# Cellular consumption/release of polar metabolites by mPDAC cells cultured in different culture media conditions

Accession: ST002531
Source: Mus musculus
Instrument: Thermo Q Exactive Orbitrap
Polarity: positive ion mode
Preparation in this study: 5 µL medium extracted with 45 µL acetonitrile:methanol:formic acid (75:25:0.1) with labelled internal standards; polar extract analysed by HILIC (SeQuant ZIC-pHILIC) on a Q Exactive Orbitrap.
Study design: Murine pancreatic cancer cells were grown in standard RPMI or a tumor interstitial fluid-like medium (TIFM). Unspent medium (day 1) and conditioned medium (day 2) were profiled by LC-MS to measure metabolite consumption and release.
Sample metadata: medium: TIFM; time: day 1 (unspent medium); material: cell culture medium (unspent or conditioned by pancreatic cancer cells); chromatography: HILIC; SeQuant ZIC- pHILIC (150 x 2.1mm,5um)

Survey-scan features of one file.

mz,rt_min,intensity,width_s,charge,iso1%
73.611,9.58,1.1e6,20,-,-
102.889,9.58,1.1e6,13,-,-
74.222,9.58,1.1e6,6,-,-
115.050,9.58,1.1e6,9,-,-
81.207,9.58,1.1e6,20,-,-
132.092,9.60,1.7e7,8,-,-
424.019,9.60,3.8e6,7,-,-
553.822,9.60,2.8e6,7,-,-
264.144,9.60,2.2e6,9,-,-
188.446,9.60,2.0e6,19,-,-
437.019,9.60,1.4e6,21,-,-
98.815,9.60,1.3e6,19,-,-
90.042,9.60,1.2e6,12,-,-
335.027,9.62,2.6e6,7,-,-
132.141,9.62,2.2e6,19,-,-
159.580,9.62,2.2e6,20,-,-
340.646,9.62,1.9e6,7,-,-
224.272,9.62,1.6e6,7,-,-
232.648,9.62,1.5e6,15,-,-
250.888,9.62,1.5e6,20,-,-
93.065,9.64,4.6e6,16,-,-
132.055,9.64,3.8e6,11,-,-
662.500,9.64,2.0e6,20,-,-
74.227,9.64,1.1e6,8,-,-
90.055,9.66,7.2e7,8,-,-
132.069,9.66,1.0e7,20,-,-
132.061,9.66,7.0e6,4,-,-
132.095,9.66,6.3e6,14,-,-
148.133,9.66,1.5e6,7,-,-
271.361,9.66,1.1e6,6,-,-
132.073,9.68,2.9e7,8,-,-
132.057,9.68,7.2e6,21,-,-
424.005,9.68,3.2e6,4,-,-
157.081,9.70,1.5e6,9,-,-
132.083,9.72,2.8e7,22,-,-
174.076,9.74,2.5e6,4,-,-
198.098,9.74,1.7e6,14,-,-
169.059,9.76,6.2e6,7,-,-
348.071,9.78,3.2e6,13,-,-
124.079,9.78,1.3e6,12,-,-
